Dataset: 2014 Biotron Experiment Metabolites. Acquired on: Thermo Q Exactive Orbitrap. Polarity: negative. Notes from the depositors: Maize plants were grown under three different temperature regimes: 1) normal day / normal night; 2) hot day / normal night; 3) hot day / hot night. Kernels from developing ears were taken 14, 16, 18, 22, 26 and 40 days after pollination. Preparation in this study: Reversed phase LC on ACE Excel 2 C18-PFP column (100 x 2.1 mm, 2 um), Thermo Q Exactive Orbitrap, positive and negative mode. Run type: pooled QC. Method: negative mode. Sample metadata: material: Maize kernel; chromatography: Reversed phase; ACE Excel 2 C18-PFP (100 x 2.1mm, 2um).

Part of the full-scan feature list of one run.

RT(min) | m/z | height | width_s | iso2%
0.03 | 223.074 | 1.6e4 | 1 | -
0.03 | 166.028 | 7.3e4 | 2 | -
0.03 | 109.028 | 3.9e4 | 2 | -
0.03 | 133.024 | 2.4e4 | 1 | -
0.03 | 161.035 | 2.0e4 | 2 | -
0.04 | 195.055 | 4.4e4 | 2 | -
0.04 | 207.042 | 4.3e4 | 2 | -
0.05 | 193.052 | 5.0e4 | 2 | -
0.05 | 210.078 | 1.8e4 | 2 | -
0.05 | 192.044 | 5.9e4 | 2 | -
0.06 | 115.014 | 1.7e5 | 3 | -
0.06 | 99.020 | 1.6e5 | 1 | -
0.07 | 99.925 | 1.4e5 | 1 | -
0.08 | 110.025 | 1.6e5 | 5 | -
0.08 | 124.004 | 1.5e5 | 6 | -
0.08 | 240.911 | 1.2e5 | 2 | -
0.08 | 139.015 | 8.4e4 | 9 | -
0.08 | 203.057 | 8.0e4 | 1 | -
0.08 | 97.040 | 6.5e4 | 3 | -
0.09 | 335.861 | 1.7e5 | 1 | -
0.09 | 230.956 | 1.6e5 | 9 | -
0.09 | 196.894 | 1.6e5 | 4 | -
0.09 | 472.833 | 1.6e5 | 1 | -
0.09 | 194.924 | 1.5e5 | 2 | -
0.09 | 257.919 | 1.5e5 | 1 | -
0.09 | 148.919 | 1.3e5 | 2 | -
0.09 | 177.900 | 1.3e5 | 2 | -
0.09 | 338.859 | 1.3e5 | 1 | -
0.09 | 323.903 | 1.0e5 | 2 | -
0.09 | 260.916 | 1.0e5 | 1 | -
0.09 | 102.933 | 6.4e4 | 2 | -
0.09 | 191.929 | 5.8e4 | 2 | -
0.09 | 182.896 | 1.2e5 | 5 | -
0.09 | 123.009 | 1.0e5 | 13 | -
0.09 | 80.974 | 7.4e4 | 38 | -
0.09 | 115.040 | 5.6e4 | 10 | -
0.09 | 179.897 | 4.4e4 | 1 | -
0.09 | 436.878 | 2.6e4 | 5 | -
0.09 | 430.861 | 2.5e4 | 4 | -
0.09 | 318.869 | 2.3e4 | 10 | -
0.10 | 170.871 | 8.4e4 | 5 | -
0.10 | 118.030 | 6.8e4 | 10 | -
0.10 | 332.869 | 6.2e4 | 3 | -
0.10 | 185.913 | 5.5e4 | 4 | -
0.10 | 299.919 | 5.2e4 | 6 | -
0.10 | 172.868 | 4.1e4 | 7 | -
0.10 | 316.874 | 3.5e4 | 28 | -
0.10 | 195.936 | 2.4e4 | 4 | -
0.10 | 154.051 | 2.1e4 | 5 | -
0.10 | 162.893 | 2.0e4 | 10 | -
0.10 | 80.025 | 2.0e4 | 8 | -
0.10 | 169.868 | 2.0e4 | 2 | -
0.10 | 167.871 | 1.9e4 | 3 | -
0.10 | 84.028 | 1.9e4 | 4 | -
0.10 | 524.848 | 1.9e4 | 8 | -
0.10 | 207.051 | 1.3e5 | 12 | -
0.10 | 122.025 | 6.0e4 | 16 | -
0.10 | 179.936 | 2.9e4 | 5 | -
0.10 | 142.051 | 2.4e4 | 6 | -
0.10 | 400.856 | 1.8e4 | 8 | -
0.11 | 101.024 | 6.8e4 | 32 | -
0.11 | 113.981 | 5.2e4 | 6 | -
0.11 | 132.868 | 1.7e5 | 17 | -
0.11 | 72.992 | 1.5e5 | 14 | -
0.11 | 103.003 | 4.2e4 | 11 | -
0.11 | 167.007 | 2.2e4 | 4 | -
0.12 | 96.009 | 1.1e5 | 17 | -
0.12 | 111.009 | 5.5e4 | 17 | -
0.12 | 100.972 | 4.2e4 | 9 | -
0.12 | 103.040 | 2.3e4 | 7 | -
0.12 | 125.900 | 2.0e4 | 4 | -
0.12 | 210.997 | 1.9e4 | 5 | -
0.13 | 123.902 | 4.9e4 | 9 | -
0.13 | 142.015 | 2.7e4 | 9 | -
0.13 | 114.936 | 2.3e4 | 3 | -
0.13 | 178.815 | 1.6e4 | 13 | -
0.13 | 146.025 | 1.5e4 | 5 | -
0.13 | 99.008 | 9.0e4 | 28 | -
0.13 | 84.008 | 7.2e4 | 6 | -
0.13 | 127.999 | 4.4e4 | 8 | -
0.13 | 155.991 | 4.3e4 | 6 | -
0.13 | 93.028 | 3.5e4 | 7 | -
0.13 | 160.842 | 3.1e4 | 11 | -
0.13 | 129.019 | 2.9e4 | 53 | -
0.13 | 199.981 | 1.8e4 | 9 | -
0.13 | 124.999 | 1.8e4 | 13 | -
0.13 | 152.035 | 1.5e4 | 10 | -
0.14 | 98.975 | 1.2e5 | 4 | -
0.14 | 93.009 | 2.4e4 | 7 | -
0.14 | 130.966 | 2.0e4 | 24 | -
0.14 | 169.025 | 1.5e4 | 4 | -
0.15 | 162.839 | 3.1e4 | 12 | -
0.15 | 160.912 | 2.0e4 | 34 | -
0.15 | 155.944 | 1.8e4 | 12 | -
0.15 | 136.932 | 1.7e4 | 28 | -
0.16 | 154.015 | 2.8e4 | 8 | -
0.16 | 117.988 | 1.9e4 | 4 | -
0.16 | 80.916 | 1.8e4 | 6 | -
0.16 | 115.991 | 6.1e4 | 9 | -
0.16 | 164.997 | 3.7e4 | 9 | -
0.16 | 344.879 | 3.5e4 | 37 | -
0.16 | 93.991 | 2.2e4 | 6 | -
0.17 | 232.902 | 1.1e5 | 37 | -
0.17 | 118.998 | 7.4e4 | 36 | -
0.17 | 322.898 | 4.1e4 | 32 | -
0.17 | 234.912 | 3.5e4 | 32 | -
0.17 | 137.981 | 2.3e4 | 7 | -
0.17 | 115.003 | 2.0e4 | 16 | -
0.17 | 114.936 | 1.8e4 | 4 | -
0.17 | 78.918 | 1.5e4 | 14 | -
0.17 | 103.015 | 1.1e5 | 23 | -
0.17 | 153.947 | 2.4e4 | 13 | -
0.18 | 98.024 | 1.3e5 | 40 | -
0.18 | 194.966 | 2.9e4 | 36 | -
0.19 | 188.913 | 1.7e5 | 38 | -
0.19 | 118.014 | 1.0e5 | 29 | -
0.19 | 178.884 | 3.0e4 | 36 | -
0.19 | 166.924 | 8.2e4 | 33 | -
0.20 | 135.045 | 2.3e4 | 2 | -
0.20 | 464.869 | 1.5e4 | 5 | -
0.20 | 156.925 | 2.5e4 | 36 | -
0.20 | 173.940 | 1.6e4 | 6 | -
0.21 | 162.908 | 3.1e4 | 35 | -
0.21 | 191.946 | 1.6e4 | 8 | -
0.21 | 164.905 | 1.5e4 | 15 | -
0.21 | 222.915 | 1.5e4 | 4 | -
0.22 | 300.902 | 4.9e4 | 33 | -
0.22 | 101.975 | 3.7e4 | 32 | -
0.22 | 112.973 | 3.4e4 | 6 | -
0.22 | 132.946 | 2.1e4 | 9 | -
0.23 | 75.008 | 9.0e4 | 38 | -
0.23 | 92.974 | 3.4e4 | 54 | -
0.23 | 302.899 | 2.1e4 | 6 | -
0.23 | 112.955 | 1.7e4 | 6 | -
0.23 | 414.889 | 1.6e4 | 10 | -
0.24 | 160.940 | 1.6e4 | 16 | -
0.24 | 94.925 | 1.6e4 | 23 | -
0.24 | 118.993 | 3.8e4 | 7 | -
0.24 | 300.932 | 2.6e4 | 5 | -
0.24 | 249.919 | 1.5e4 | 5 | -
0.25 | 372.901 | 5.1e4 | 33 | -
0.25 | 112.954 | 2.2e4 | 10 | -
0.25 | 386.856 | 2.0e4 | 4 | -
0.26 | 304.914 | 1.0e5 | 33 | -
0.26 | 201.932 | 3.9e4 | 35 | -
0.26 | 246.936 | 2.7e4 | 26 | -
0.27 | 232.914 | 7.9e4 | 33 | -
0.27 | 138.031 | 4.9e4 | 14 | -
0.27 | 113.017 | 2.1e4 | 15 | -
0.28 | 78.958 | 3.1e4 | 18 | -
0.28 | 171.002 | 2.1e4 | 30 | -
0.28 | 174.950 | 1.8e4 | 4 | -
0.28 | 89.010 | 1.7e4 | 13 | -
0.29 | 89.024 | 9.4e4 | 42 | -
0.29 | 186.002 | 4.2e4 | 30 | -
0.29 | 302.895 | 2.9e4 | 11 | -
0.29 | 160.893 | 1.8e4 | 6 | -
0.29 | 244.897 | 1.8e4 | 24 | -
0.30 | 199.940 | 3.6e4 | 32 | -
0.30 | 112.973 | 2.8e4 | 4 | -
0.30 | 88.978 | 2.3e4 | 4 | -
0.31 | 154.928 | 8.0e4 | 36 | -
0.31 | 332.915 | 1.5e4 | 29 | -
0.32 | 253.989 | 1.5e4 | 12 | -
0.33 | 169.945 | 2.3e4 | 16 | -
0.34 | 98.975 | 2.4e4 | 4 | -
0.34 | 524.847 | 1.5e4 | 5 | -
0.35 | 118.993 | 3.6e4 | 5 | -
0.35 | 302.896 | 2.5e4 | 22 | -
0.35 | 248.900 | 1.8e4 | 32 | -
0.36 | 112.954 | 2.3e4 | 6 | -
0.36 | 114.951 | 2.0e4 | 4 | -
0.37 | 172.970 | 2.1e4 | 24 | -
0.38 | 226.927 | 9.2e4 | 38 | -
0.38 | 384.884 | 2.0e4 | 22 | -
0.38 | 92.025 | 1.3e5 | 10 | -
0.38 | 155.977 | 1.7e4 | 27 | -
0.38 | 197.963 | 1.7e4 | 32 | -
0.39 | 88.978 | 3.1e4 | 7 | -
0.39 | 242.906 | 2.9e4 | 34 | -
0.39 | 444.889 | 1.6e4 | 17 | -
0.40 | 90.994 | 3.4e4 | 5 | -
0.40 | 186.939 | 2.7e4 | 37 | -
0.41 | 328.894 | 4.6e4 | 32 | -
0.41 | 355.819 | 1.7e4 | 4 | -
0.41 | 199.936 | 8.3e4 | 37 | -
0.41 | 402.898 | 4.5e4 | 35 | -
0.41 | 150.963 | 4.3e4 | 33 | -
0.42 | 172.940 | 6.8e4 | 36 | -
0.42 | 256.937 | 2.4e4 | 33 | -
0.42 | 390.901 | 1.6e4 | 10 | -
0.42 | 190.904 | 2.5e4 | 35 | -
0.42 | 228.940 | 1.6e4 | 6 | -
0.42 | 508.875 | 1.6e4 | 17 | -
0.44 | 118.993 | 3.2e4 | 3 | -
0.44 | 208.917 | 3.1e4 | 37 | -
0.44 | 464.869 | 1.5e4 | 23 | -
0.44 | 98.955 | 1.5e4 | 9 | -
0.45 | 418.902 | 4.0e4 | 35 | -
0.45 | 234.369 | 1.7e4 | 18 | -
0.46 | 186.965 | 4.8e4 | 36 | -
0.46 | 112.982 | 4.8e4 | 11 | -
0.46 | 374.905 | 2.3e4 | 23 | -
0.46 | 118.993 | 3.4e4 | 1 | -
0.46 | 322.872 | 1.7e4 | 16 | -
0.47 | 178.958 | 7.3e4 | 36 | -
0.47 | 129.976 | 5.3e4 | 38 | -
0.47 | 272.890 | 3.3e4 | 35 | -
0.47 | 302.898 | 2.9e4 | 10 | -
0.47 | 244.929 | 1.9e4 | 27 | -
0.48 | 370.884 | 2.8e4 | 32 | -
0.49 | 157.012 | 2.4e4 | 32 | -
0.49 | 352.905 | 1.9e4 | 10 | -
0.49 | 226.918 | 1.8e4 | 38 | -
0.49 | 284.868 | 1.7e4 | 33 | -
0.49 | 340.876 | 1.6e4 | 15 | -
0.49 | 146.947 | 8.5e4 | 35 | -
0.49 | 90.980 | 1.8e4 | 14 | -
0.49 | 168.926 | 1.5e4 | 10 | -
0.50 | 90.994 | 3.0e4 | 3 | -
0.51 | 316.896 | 3.6e4 | 37 | -
0.51 | 222.947 | 2.8e4 | 37 | -
0.51 | 114.990 | 7.2e4 | 36 | -
0.51 | 188.907 | 5.7e4 | 35 | -
0.52 | 440.888 | 2.9e4 | 32 | -
0.52 | 334.924 | 2.7e4 | 20 | -
0.52 | 250.915 | 1.6e4 | 8 | -
0.52 | 312.942 | 1.7e5 | 45 | -
0.52 | 202.941 | 2.8e4 | 30 | -
0.52 | 311.934 | 2.5e4 | 25 | -
0.52 | 262.892 | 2.0e4 | 22 | -
0.52 | 282.936 | 1.7e4 | 12 | -
0.52 | 117.986 | 1.5e4 | 5 | -
0.53 | 256.900 | 5.4e4 | 38 | -
0.53 | 128.947 | 4.2e4 | 37 | -
0.53 | 229.916 | 2.0e4 | 36 | -
0.53 | 214.934 | 1.5e4 | 28 | -
0.54 | 306.926 | 1.0e5 | 31 | -
0.54 | 379.921 | 1.6e4 | 31 | -
0.54 | 216.929 | 3.0e4 | 37 | -
0.54 | 396.881 | 2.8e4 | 32 | -
0.54 | 392.874 | 1.6e4 | 7 | -
0.54 | 112.955 | 1.5e4 | 4 | -
0.54 | 398.795 | 1.5e4 | 33 | -
0.55 | 218.946 | 1.6e5 | 35 | -
0.55 | 228.960 | 7.6e4 | 33 | -
0.55 | 318.829 | 3.7e4 | 38 | -
0.55 | 142.947 | 3.5e4 | 37 | -
0.55 | 178.983 | 3.2e4 | 26 | -
0.55 | 186.917 | 1.7e4 | 10 | -
0.55 | 333.914 | 1.5e4 | 5 | -
0.55 | 174.934 | 4.7e4 | 37 | -
0.55 | 113.017 | 2.1e4 | 16 | -
0.56 | 240.928 | 1.3e5 | 36 | -
0.56 | 170.921 | 6.1e4 | 34 | -
0.56 | 368.889 | 3.6e4 | 34 | -
0.56 | 286.933 | 3.3e4 | 24 | -
0.56 | 236.916 | 2.6e4 | 31 | -
0.57 | 238.892 | 1.3e5 | 39 | -
0.57 | 197.940 | 1.2e5 | 37 | -
0.57 | 200.933 | 1.0e5 | 37 | -
0.57 | 171.941 | 7.3e4 | 37 | -
0.57 | 222.920 | 4.7e4 | 37 | -
0.57 | 316.906 | 2.4e4 | 36 | -
0.57 | 420.906 | 2.1e4 | 26 | -
0.57 | 334.877 | 2.1e4 | 28 | -
0.58 | 284.917 | 3.4e4 | 30 | -
0.58 | 195.924 | 1.7e4 | 31 | -
0.58 | 118.951 | 1.5e4 | 23 | -
0.58 | 112.982 | 4.4e4 | 4 | -
0.58 | 220.924 | 3.3e4 | 36 | -
0.58 | 294.915 | 2.5e4 | 26 | -
0.58 | 126.952 | 1.9e4 | 19 | -
0.59 | 148.943 | 2.7e4 | 34 | -
0.59 | 159.894 | 1.7e4 | 7 | -
0.60 | 152.958 | 9.1e4 | 34 | -
0.60 | 262.935 | 8.2e4 | 35 | -
0.60 | 248.909 | 6.3e4 | 33 | -
0.60 | 254.885 | 3.4e4 | 36 | -
0.60 | 157.979 | 3.0e4 | 38 | -
0.60 | 244.947 | 1.9e4 | 32 | -
0.60 | 306.898 | 1.6e4 | 8 | -
0.60 | 196.921 | 1.2e5 | 33 | -
0.60 | 173.937 | 4.7e4 | 37 | -
0.61 | 302.899 | 2.7e4 | 3 | -
0.61 | 118.993 | 3.7e4 | 14 | -
0.61 | 208.937 | 2.1e4 | 22 | -
0.61 | 194.946 | 1.9e4 | 8 | -
0.61 | 298.886 | 1.6e4 | 13 | -
0.62 | 520.909 | 1.8e4 | 8 | -
0.63 | 78.958 | 3.6e4 | 19 | -
0.63 | 168.946 | 2.6e4 | 36 | -
0.63 | 92.928 | 2.1e4 | 8 | -
0.63 | 332.895 | 1.7e4 | 32 | -
0.63 | 304.903 | 1.5e4 | 2 | -
0.63 | 96.960 | 1.8e5 | 38 | -
0.63 | 224.963 | 1.2e5 | 38 | -
0.63 | 198.918 | 4.8e4 | 36 | -
0.63 | 142.975 | 3.2e4 | 32 | -
0.63 | 189.889 | 1.9e4 | 5 | -
0.64 | 208.947 | 7.2e4 | 35 | -
0.64 | 154.946 | 6.0e4 | 37 | -
0.64 | 204.902 | 4.0e4 | 36 | -
0.64 | 320.924 | 2.4e4 | 9 | -
0.65 | 196.941 | 1.3e5 | 37 | -
0.65 | 334.911 | 1.2e5 | 37 | -
0.65 | 248.918 | 9.6e4 | 36 | -
0.65 | 266.923 | 8.6e4 | 36 | -
0.65 | 209.927 | 2.0e4 | 4 | -
0.65 | 88.966 | 2.0e4 | 4 | -
0.65 | 113.018 | 1.9e4 | 2 | -
0.65 | 112.955 | 1.8e4 | 3 | -
0.65 | 470.886 | 1.7e4 | 10 | -
0.65 | 89.010 | 1.5e4 | 2 | -
0.66 | 112.953 | 2.3e4 | 10 | -
0.66 | 142.996 | 2.1e4 | 23 | -
0.66 | 276.934 | 2.9e4 | 26 | -
0.66 | 266.905 | 2.7e4 | 22 | -
0.66 | 94.995 | 1.9e4 | 24 | -
0.67 | 298.916 | 1.7e4 | 18 | -
0.67 | 156.963 | 1.6e5 | 4 | 16
0.67 | 312.917 | 3.0e4 | 3 | -
0.67 | 218.934 | 2.7e4 | 3 | -
0.67 | 170.833 | 1.5e4 | 2 | -
0.68 | 148.949 | 1.1e5 | 3 | 52
0.68 | 224.950 | 9.5e4 | 4 | -
0.68 | 227.966 | 6.4e4 | 3 | -
0.68 | 216.937 | 5.5e4 | 3 | -
0.68 | 272.959 | 5.1e4 | 2 | 27
0.68 | 356.923 | 4.7e4 | 3 | -
0.68 | 232.931 | 4.1e4 | 3 | -
0.68 | 264.908 | 2.9e4 | 30 | -
0.68 | 300.919 | 2.9e4 | 4 | -
0.68 | 246.958 | 2.4e4 | 3 | -
0.68 | 278.937 | 2.1e4 | 3 | -
0.68 | 162.839 | 2.0e4 | 2 | -
0.68 | 126.881 | 1.9e4 | 2 | -
0.68 | 360.925 | 1.9e4 | 4 | -
0.69 | 288.937 | 1.2e5 | 3 | 41
0.69 | 362.941 | 8.1e4 | 4 | 18
0.69 | 290.948 | 7.4e4 | 3 | -
0.69 | 268.952 | 6.9e4 | 25 | -
0.69 | 228.963 | 5.7e4 | 3 | -
0.69 | 292.937 | 5.0e4 | 4 | -
0.69 | 210.950 | 4.7e4 | 3 | -
0.69 | 200.953 | 4.2e4 | 3 | -
0.69 | 198.923 | 3.7e4 | 3 | -
0.69 | 336.941 | 3.2e4 | 5 | -
0.69 | 324.888 | 2.9e4 | 35 | -
0.69 | 430.928 | 2.7e4 | 4 | -
0.69 | 222.935 | 2.5e4 | 5 | -
0.69 | 200.919 | 2.3e4 | 3 | -
0.69 | 402.925 | 2.2e4 | 3 | -
0.69 | 424.907 | 2.2e4 | 3 | -
0.69 | 358.922 | 2.2e4 | 20 | -
0.69 | 156.929 | 2.1e4 | 4 | -
0.69 | 286.921 | 2.1e4 | 3 | -
0.69 | 284.924 | 1.9e4 | 3 | -
0.69 | 354.907 | 1.8e4 | 2 | -
0.69 | 404.929 | 1.8e4 | 4 | -
0.69 | 398.911 | 1.6e4 | 3 | -
0.69 | 330.924 | 3.5e4 | 3 | -
0.69 | 440.887 | 3.4e4 | 4 | -
0.69 | 202.969 | 2.7e4 | 12 | -
0.69 | 128.018 | 1.5e4 | 8 | -
0.70 | 154.933 | 3.5e4 | 4 | -
0.70 | 202.918 | 1.6e4 | 3 | -
0.71 | 260.873 | 3.9e4 | 40 | -
0.71 | 113.017 | 3.2e4 | 7 | -
0.72 | 314.932 | 8.3e4 | 31 | -
0.72 | 180.924 | 6.8e4 | 7 | -
0.72 | 166.908 | 5.9e4 | 6 | -
0.72 | 424.919 | 5.4e4 | 10 | -
0.72 | 112.982 | 4.8e4 | 2 | -
0.72 | 254.917 | 3.4e4 | 2 | -
0.73 | 384.935 | 1.8e5 | 5 | -
0.73 | 452.923 | 7.6e4 | 4 | -
0.73 | 182.921 | 4.4e4 | 7 | -
0.73 | 168.906 | 3.9e4 | 6 | -
0.73 | 520.910 | 3.5e4 | 3 | -
0.73 | 382.919 | 2.4e4 | 7 | -
0.73 | 250.965 | 1.8e4 | 6 | -
0.73 | 128.960 | 4.2e4 | 7 | -
0.73 | 317.951 | 3.7e4 | 3 | -
0.73 | 112.954 | 3.5e4 | 15 | -
0.73 | 123.902 | 3.4e4 | 3 | -
0.73 | 113.110 | 1.6e4 | 6 | -
0.74 | 112.972 | 5.3e4 | 9 | -
0.74 | 536.897 | 1.8e4 | 5 | -
0.75 | 118.992 | 1.9e4 | 2 | -
0.75 | 113.011 | 1.5e4 | 4 | -
0.75 | 91.013 | 2.7e4 | 13 | -
0.76 | 148.955 | 1.6e4 | 5 | -
0.76 | 112.982 | 5.3e4 | 31 | -
0.79 | 88.997 | 1.6e4 | 5 | -
0.79 | 232.932 | 1.5e4 | 5 | -
0.79 | 111.009 | 2.9e4 | 6 | -
0.79 | 133.994 | 1.7e4 | 7 | -
0.79 | 236.916 | 1.5e4 | 6 | -
0.80 | 178.001 | 1.8e4 | 3 | -
